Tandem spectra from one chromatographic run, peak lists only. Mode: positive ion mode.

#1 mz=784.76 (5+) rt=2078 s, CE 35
764.92[7.4]
919.58[3.5]
943.93[14.0]
944.87[5.2]
949.04[3.2]
952.45[7.6]
956.17[100.0]

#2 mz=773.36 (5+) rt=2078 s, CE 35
753.63[13.7]
904.74[4.2]
905.35[4.5]
906.12[3.4]
912.54[3.5]
923.96[7.2]
929.27[8.1]
929.90[25.0]
930.71[6.3]
934.69[7.9]
936.85[3.9]
938.04[14.0]
938.85[4.0]
941.57[98.0]
942.26[100.0]

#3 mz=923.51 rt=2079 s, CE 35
365.43[6.6]
405.45[22.3]
423.36[100.0]
441.22[6.0]
549.17[6.2]
566.99[49.8]
581.43[74.8]
585.22[4.5]
599.38[19.3]
725.14[61.5]
743.05[14.4]

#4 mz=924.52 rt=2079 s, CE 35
365.39[6.1]
405.35[21.9]
406.52[5.1]
423.37[100.0]
424.43[25.7]
441.33[6.1]
549.22[6.4]
567.00[50.3]
568.04[12.9]
581.38[74.2]
582.38[27.4]
585.10[8.3]
599.35[16.5]
600.33[9.4]
725.15[66.7]
726.24[19.4]
743.02[20.0]
744.00[5.2]

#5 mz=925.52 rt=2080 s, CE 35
365.30[5.8]
405.43[23.0]
406.49[6.8]
423.34[100.0]
424.33[34.8]
425.35[3.6]
441.29[7.3]
549.02[7.6]
566.31[4.3]
567.10[47.8]
568.09[16.3]
569.11[3.1]
581.36[68.1]
582.36[29.5]
583.35[5.0]
584.96[7.8]
599.28[18.5]
600.43[8.6]
725.11[57.5]
726.16[24.9]
727.25[5.0]
742.36[3.5]
743.11[15.9]
744.21[6.4]

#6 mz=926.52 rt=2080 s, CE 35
365.41[5.4]
366.52[3.8]
405.49[16.2]
406.40[22.4]
423.28[59.9]
424.35[100.0]
425.42[13.9]
441.64[6.2]
549.18[4.9]
550.12[6.7]
567.06[25.5]
568.05[55.9]
569.11[14.0]
581.43[33.9]
582.43[73.3]
583.37[19.2]
584.41[4.2]
585.38[6.3]
586.20[6.4]
599.37[9.9]
600.32[19.6]
601.34[6.7]
725.30[24.8]
726.16[82.6]
727.23[24.5]
743.30[9.0]
744.16[20.8]
745.18[6.2]

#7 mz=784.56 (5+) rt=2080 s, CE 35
765.24[7.2]
919.44[3.1]
937.85[4.1]
944.13[18.4]
944.96[3.5]
951.66[4.4]
952.60[5.6]
955.43[8.9]
956.21[100.0]

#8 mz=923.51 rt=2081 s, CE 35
365.33[5.0]
405.43[25.2]
423.37[100.0]
441.31[6.5]
549.11[7.8]
566.95[44.7]
581.37[80.5]
582.30[4.0]
585.36[5.0]
599.28[18.4]
725.17[57.0]
743.04[13.0]

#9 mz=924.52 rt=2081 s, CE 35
365.31[5.9]
405.39[24.6]
406.40[7.4]
423.37[100.0]
424.39[25.2]
441.36[7.4]
549.15[8.9]
566.49[6.1]
567.10[46.9]
568.28[8.4]
581.37[78.8]
582.39[24.8]
584.57[3.2]
585.23[3.3]
599.30[21.1]
600.42[7.0]
725.11[63.0]
726.15[18.9]
742.60[3.5]
743.23[17.1]
743.96[3.2]

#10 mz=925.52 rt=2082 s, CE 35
365.54[6.7]
405.39[29.1]
406.34[8.3]
407.48[3.2]
423.36[100.0]
424.41[32.5]
425.37[5.6]
441.31[6.3]
442.31[3.8]
549.14[9.5]
550.28[3.2]
566.98[50.0]
567.97[23.7]
581.37[79.9]
582.39[28.2]
583.37[5.6]
584.56[4.3]
585.26[4.7]
586.22[3.1]
599.33[21.5]
600.45[6.9]
725.13[70.4]
726.22[34.7]
727.25[9.3]
742.52[4.9]
743.16[17.7]
744.15[10.5]

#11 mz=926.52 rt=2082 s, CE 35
365.39[6.9]
366.48[6.2]
405.41[13.0]
406.50[25.4]
407.53[5.2]
423.37[71.5]
424.39[100.0]
425.47[21.4]
441.24[5.9]
442.36[6.4]
549.29[5.5]
550.20[5.9]
567.07[28.7]
568.10[57.5]
569.15[8.8]
581.38[33.6]
582.39[92.7]
583.41[27.3]
585.93[10.4]
600.37[28.1]
601.45[5.9]
725.33[30.7]
726.20[91.6]
727.17[26.5]
728.18[5.5]
743.42[14.1]
744.22[19.7]
745.27[6.4]

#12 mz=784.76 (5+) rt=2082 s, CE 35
764.50[4.2]
765.27[7.1]
919.44[9.0]
931.33[4.2]
938.33[3.5]
944.05[32.3]
944.93[4.0]
949.13[5.1]
951.62[6.3]
952.51[5.7]
955.63[49.0]
956.33[100.0]

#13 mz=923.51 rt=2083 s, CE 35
365.30[9.6]
405.46[26.4]
423.42[100.0]
441.22[7.8]
549.36[6.0]
566.32[4.6]
566.99[42.9]
581.34[81.5]
585.08[5.0]
599.35[21.4]
725.27[65.1]
743.18[13.4]

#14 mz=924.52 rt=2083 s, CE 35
365.35[5.7]
405.38[26.8]
406.48[8.4]
423.33[100.0]
424.32[23.0]
441.19[7.2]
549.12[6.0]
566.46[6.6]
567.07[35.2]
568.01[10.9]
581.33[71.5]
582.35[22.1]
584.97[4.3]
599.28[17.6]
600.42[6.0]
725.18[68.0]
726.14[22.4]
743.00[12.8]
744.11[6.4]

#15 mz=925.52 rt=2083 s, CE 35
365.41[6.1]
405.38[26.5]
406.46[9.3]
423.38[100.0]
424.36[27.8]
441.24[7.1]
549.17[7.9]
566.47[7.5]
567.08[43.9]
568.00[15.0]
581.32[75.0]
582.36[29.3]
583.35[5.9]
584.98[11.0]
599.32[17.1]
600.39[8.0]
725.16[70.8]
726.17[26.8]
727.16[9.2]
743.03[22.4]
744.27[5.8]

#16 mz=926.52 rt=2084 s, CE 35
365.43[4.1]
366.38[6.7]
405.53[16.4]
406.41[22.6]
423.35[64.0]
424.38[100.0]
425.42[16.1]
441.33[5.4]
442.30[6.7]
549.81[8.7]
550.54[4.6]
566.99[28.6]
568.03[58.7]
569.02[9.9]
581.41[29.9]
582.38[80.9]
583.38[20.3]
584.42[3.8]
585.06[3.9]
586.09[8.9]
599.32[8.8]
600.33[23.5]
725.22[20.3]
726.21[88.3]
727.18[25.3]
743.51[12.2]
744.16[20.9]
745.12[5.0]

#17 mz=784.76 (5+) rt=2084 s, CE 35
765.19[11.1]
905.91[3.3]
909.63[4.1]
919.21[6.1]
938.31[6.2]
943.77[20.2]
944.55[15.4]
948.83[4.4]
952.25[7.8]
955.77[65.7]
956.48[100.0]

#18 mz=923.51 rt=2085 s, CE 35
365.27[4.1]
405.41[19.1]
423.39[100.0]
441.30[4.3]
548.90[3.6]
567.01[38.6]
581.36[61.9]
584.99[3.4]
599.45[17.6]
725.14[54.0]
742.99[12.1]

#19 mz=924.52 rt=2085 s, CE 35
365.35[8.6]
405.37[29.8]
406.43[8.3]
423.40[100.0]
424.47[30.4]
441.33[4.4]
549.11[5.2]
566.99[50.2]
568.07[10.3]
581.38[75.6]
582.42[25.3]
584.97[6.7]
599.25[22.6]
600.45[6.1]
725.11[74.4]
726.32[25.7]
743.12[17.6]
744.09[5.0]

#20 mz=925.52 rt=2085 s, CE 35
365.44[7.2]
405.30[25.0]
406.47[9.2]
423.40[100.0]
424.42[33.8]
425.49[3.1]
441.23[6.5]
549.09[7.4]
550.19[3.4]
566.48[6.7]
567.10[44.8]
568.10[16.2]
581.39[70.1]
582.41[27.2]
583.41[4.3]
584.96[7.8]
599.32[20.7]
600.35[9.8]
725.17[68.2]
726.17[27.9]
727.17[3.9]
743.01[20.0]
744.14[6.2]

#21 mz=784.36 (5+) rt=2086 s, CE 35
764.66[4.1]
765.48[4.7]
919.26[6.3]
943.67[7.2]
944.38[17.5]
948.73[3.4]
952.79[6.6]
955.47[10.8]
956.22[100.0]

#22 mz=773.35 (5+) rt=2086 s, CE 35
753.64[8.1]
905.03[6.6]
923.93[4.8]
929.63[11.9]
930.34[11.7]
934.83[4.2]
937.35[3.2]
938.17[4.6]
941.34[18.4]
942.06[100.0]

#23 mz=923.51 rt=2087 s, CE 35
365.41[6.1]
405.37[22.7]
423.34[100.0]
441.36[4.1]
549.27[5.3]
567.06[43.8]
581.37[67.3]
582.43[3.4]
585.09[3.2]
599.28[18.4]
725.11[55.8]
743.03[15.3]

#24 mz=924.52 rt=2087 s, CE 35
365.43[4.9]
405.36[21.4]
406.45[7.4]
423.39[100.0]
424.42[23.5]
441.38[4.6]
442.35[3.1]
549.21[8.1]
550.36[3.2]
567.05[44.8]
568.15[9.6]
581.40[72.6]
582.35[21.0]
585.00[3.6]
599.30[20.5]
600.37[6.3]
725.09[59.5]
726.22[19.5]
743.02[21.4]
744.19[5.4]

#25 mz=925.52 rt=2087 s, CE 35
365.41[4.9]
405.46[24.9]
406.49[7.6]
423.32[100.0]
424.34[34.5]
425.38[3.5]
441.33[6.6]
549.15[6.3]
566.46[8.6]
567.17[42.3]
568.20[20.2]
581.41[80.9]
582.48[27.1]
583.46[6.7]
585.05[5.5]
599.32[18.4]
600.33[7.4]
725.17[75.4]
726.25[25.8]
727.19[3.6]
742.99[21.8]
744.19[9.2]
760.99[3.4]

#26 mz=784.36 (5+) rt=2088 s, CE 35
765.14[10.8]
938.33[3.2]
943.78[15.7]
944.53[10.9]
948.89[6.2]
951.66[3.8]
952.37[6.7]
955.43[8.9]
956.17[100.0]
957.46[3.3]

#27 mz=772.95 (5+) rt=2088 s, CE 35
753.63[7.1]
905.40[5.1]
923.79[3.1]
929.94[26.1]
934.99[4.6]
937.06[4.1]
937.76[4.0]
938.51[5.7]
941.31[34.1]
942.04[100.0]
943.33[3.3]

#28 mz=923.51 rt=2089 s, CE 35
365.28[5.5]
405.49[24.6]
423.38[100.0]
424.21[3.6]
441.33[7.0]
549.28[10.8]
566.95[39.9]
581.32[69.0]
584.94[8.1]
599.34[17.7]
725.18[59.7]
742.87[12.7]
743.54[4.0]

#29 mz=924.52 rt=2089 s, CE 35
365.38[7.8]
405.34[18.7]
406.44[5.7]
423.35[100.0]
424.44[20.1]
441.40[3.6]
549.02[4.9]
566.46[8.6]
567.10[35.4]
568.09[9.2]
581.34[56.1]
582.44[25.7]
585.06[6.6]
599.35[21.4]
600.31[5.2]
725.19[63.4]
726.13[16.4]
742.53[4.1]
743.14[17.2]
744.16[5.6]

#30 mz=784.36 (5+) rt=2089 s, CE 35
765.06[13.9]
905.45[3.2]
919.08[4.3]
919.90[3.6]
923.95[3.1]
938.24[5.8]
943.41[3.6]
944.15[28.4]
945.04[3.3]
949.19[5.9]
951.20[3.5]
952.21[9.1]
953.05[3.8]
955.83[100.0]
956.55[67.9]

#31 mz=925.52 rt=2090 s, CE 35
365.34[5.7]
405.42[21.0]
406.51[6.7]
423.37[100.0]
424.39[30.9]
425.45[6.0]
441.43[7.3]
549.61[7.0]
566.38[5.3]
567.10[45.7]
568.07[15.7]
569.03[4.2]
581.34[61.1]
582.43[30.5]
583.51[5.8]
584.92[6.5]
599.30[17.6]
600.30[6.7]
724.62[5.0]
725.23[68.5]
726.23[25.7]
727.21[7.2]
742.36[3.4]
743.07[15.1]
743.96[5.8]

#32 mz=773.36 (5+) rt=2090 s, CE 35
753.69[13.9]
904.98[8.1]
924.20[4.8]
929.60[17.3]
930.35[8.9]
934.27[3.5]
935.12[4.7]
937.62[5.0]
938.52[7.0]
941.32[41.1]
942.08[100.0]

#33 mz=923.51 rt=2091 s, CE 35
365.33[7.8]
405.40[23.3]
423.41[100.0]
441.19[6.2]
549.03[9.1]
566.94[43.2]
581.35[73.7]
584.89[6.9]
599.35[19.5]
725.17[56.1]
743.04[16.2]

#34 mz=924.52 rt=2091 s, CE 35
365.32[10.2]
405.45[24.2]
406.52[5.7]
423.36[100.0]
424.38[27.5]
441.39[3.9]
549.25[6.7]
550.20[3.4]
566.20[5.5]
566.99[47.3]
568.02[15.3]
581.32[79.6]
582.45[19.8]
585.10[5.1]
599.37[23.5]
600.33[5.3]
725.15[71.4]
726.18[25.9]
742.98[18.5]
744.09[6.1]

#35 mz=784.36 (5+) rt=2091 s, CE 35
764.92[8.0]
765.81[3.5]
919.13[6.5]
931.35[3.3]
938.14[5.1]
943.60[4.6]
944.29[19.8]
948.77[8.3]
952.21[9.9]
953.05[4.4]
955.93[100.0]
956.69[31.7]
957.46[4.0]

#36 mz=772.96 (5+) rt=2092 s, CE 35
753.71[9.7]
904.79[6.1]
905.74[4.4]
923.97[7.1]
929.35[11.2]
930.07[27.7]
934.69[7.4]
937.31[8.4]
938.43[12.6]
941.46[67.7]
942.12[100.0]

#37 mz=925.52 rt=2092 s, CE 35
365.33[5.4]
405.44[29.4]
406.46[7.6]
423.37[100.0]
424.34[34.4]
425.51[4.5]
441.32[4.4]
442.33[3.9]
549.14[8.3]
566.42[10.0]
567.13[43.1]
568.12[13.8]
569.05[4.1]
581.31[69.2]
582.39[30.0]
583.45[3.3]
585.08[6.2]
599.36[19.1]
600.37[6.9]
725.19[70.5]
726.19[27.0]
727.19[7.2]
743.08[21.4]
744.12[8.7]
761.03[3.1]

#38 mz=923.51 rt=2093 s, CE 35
365.39[7.7]
405.48[24.8]
423.32[100.0]
441.26[4.3]
549.28[5.8]
567.08[38.6]
581.40[70.2]
585.11[4.3]
599.43[16.9]
725.06[61.4]
742.64[3.6]
743.32[10.6]

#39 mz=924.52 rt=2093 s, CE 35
365.31[3.4]
405.40[21.5]
406.45[6.8]
423.37[100.0]
424.37[23.4]
441.22[4.6]
549.13[11.3]
566.40[4.9]
567.07[47.6]
567.99[13.9]
581.33[73.9]
582.45[26.4]
584.93[6.4]
599.33[15.2]
600.25[7.7]
725.20[65.1]
726.26[19.4]
743.00[16.9]
744.15[5.6]

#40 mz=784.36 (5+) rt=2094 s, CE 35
765.23[7.6]
919.30[5.1]
938.29[3.8]
943.91[17.0]
944.76[6.8]
948.81[4.0]
952.10[6.7]
956.15[100.0]
957.44[3.1]

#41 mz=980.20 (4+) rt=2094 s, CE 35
919.41[15.5]
926.88[39.3]
927.95[16.5]
933.58[32.6]
934.38[100.0]
935.41[23.3]
948.79[16.8]
950.41[25.8]
952.40[24.0]
955.80[55.8]
956.57[25.1]
961.27[17.9]
1153.94[16.6]
1183.96[18.9]
1201.10[19.6]
1206.82[47.9]
1215.77[81.9]
1216.39[75.8]
1217.07[75.0]
1219.27[18.6]
1242.77[17.5]
1258.39[30.1]
1264.68[22.8]
1265.52[19.2]
1269.07[15.4]
1273.76[57.5]
1274.56[79.1]
1275.45[23.9]

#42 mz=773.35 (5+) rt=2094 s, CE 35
753.48[4.6]
754.17[4.1]
904.99[4.1]
924.08[4.1]
929.55[11.2]
930.44[14.5]
934.32[3.2]
938.41[6.6]
941.16[6.4]
941.99[100.0]

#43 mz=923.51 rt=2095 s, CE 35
365.43[6.1]
405.36[23.5]
423.46[100.0]
441.33[7.4]
549.17[8.0]
566.46[5.7]
567.16[39.3]
581.34[72.4]
584.82[3.7]
599.29[23.2]
725.11[63.4]
743.25[14.5]

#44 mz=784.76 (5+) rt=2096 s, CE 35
765.03[9.0]
918.99[3.1]
943.92[13.5]
944.75[12.5]
948.79[3.4]
951.32[3.2]
952.13[6.4]
956.05[100.0]
956.86[21.2]

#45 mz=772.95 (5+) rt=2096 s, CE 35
753.58[6.5]
905.06[4.2]
924.15[4.2]
929.94[22.9]
937.63[4.6]
938.42[5.6]
941.16[7.4]
941.96[100.0]
943.15[3.0]

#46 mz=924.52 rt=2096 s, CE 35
365.43[5.2]
405.37[19.5]
406.55[3.6]
423.33[100.0]
424.35[23.1]
441.22[5.5]
549.18[8.9]
566.42[5.1]
567.04[45.9]
567.87[12.2]
581.33[69.0]
582.33[20.5]
585.01[5.6]
599.30[15.9]
600.31[4.5]
724.61[6.0]
725.22[61.4]
726.20[18.9]
743.09[17.8]
744.20[5.6]

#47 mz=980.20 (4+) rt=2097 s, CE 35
922.19[11.6]
927.29[12.5]
929.71[20.9]
930.37[10.7]
934.04[60.3]
934.88[25.2]
948.23[10.6]
949.18[10.4]
950.76[15.6]
956.01[52.0]
957.40[20.8]
961.70[10.0]
1153.88[29.9]
1154.78[16.4]
1201.09[10.1]
1206.77[42.2]
1210.18[15.9]
1211.87[20.0]
1212.53[14.5]
1215.83[33.6]
1216.73[100.0]
1225.08[9.7]
1231.81[9.5]
1253.68[10.1]
1264.95[16.6]
1268.41[31.2]
1274.10[64.0]
1275.07[13.5]

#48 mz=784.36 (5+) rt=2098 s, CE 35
764.90[6.5]
943.65[6.4]
944.46[15.7]
948.99[3.7]
951.42[3.5]
952.25[5.1]
955.37[5.6]
956.18[100.0]

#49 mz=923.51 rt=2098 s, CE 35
365.35[5.8]
405.46[21.4]
423.37[100.0]
424.41[3.0]
441.38[6.2]
549.48[3.0]
567.00[38.2]
581.38[77.4]
585.07[5.3]
599.37[18.5]
725.11[53.6]
742.71[4.0]
743.33[8.8]

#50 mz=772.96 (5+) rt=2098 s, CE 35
753.68[11.4]
904.87[3.8]
929.72[13.8]
930.55[6.6]
937.15[5.4]
938.08[7.3]
938.85[3.7]
941.28[18.5]
941.95[100.0]

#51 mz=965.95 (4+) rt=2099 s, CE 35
904.37[12.7]
912.60[12.6]
919.65[44.6]
920.42[35.4]
927.39[9.4]
937.26[15.1]
941.37[45.8]
942.33[10.7]
950.58[14.2]
1146.53[8.9]
1154.25[23.0]
1163.53[8.3]
1182.73[13.8]
1187.38[10.9]
1200.90[15.1]
1203.52[8.7]
1206.08[17.9]
1206.70[18.3]
1207.52[14.8]
1211.28[15.0]
1216.18[100.0]
1217.25[20.8]
1234.71[8.1]
1245.67[11.3]
1249.18[12.3]
1250.15[17.5]
1255.01[30.0]
1255.92[30.1]

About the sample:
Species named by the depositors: Glycine max
MS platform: LTQ-FT (Thermo Fisher Scientific)
Sample: tissue: green seed; organism: Glycine max; cultivar: Kamogawashichiri
Title: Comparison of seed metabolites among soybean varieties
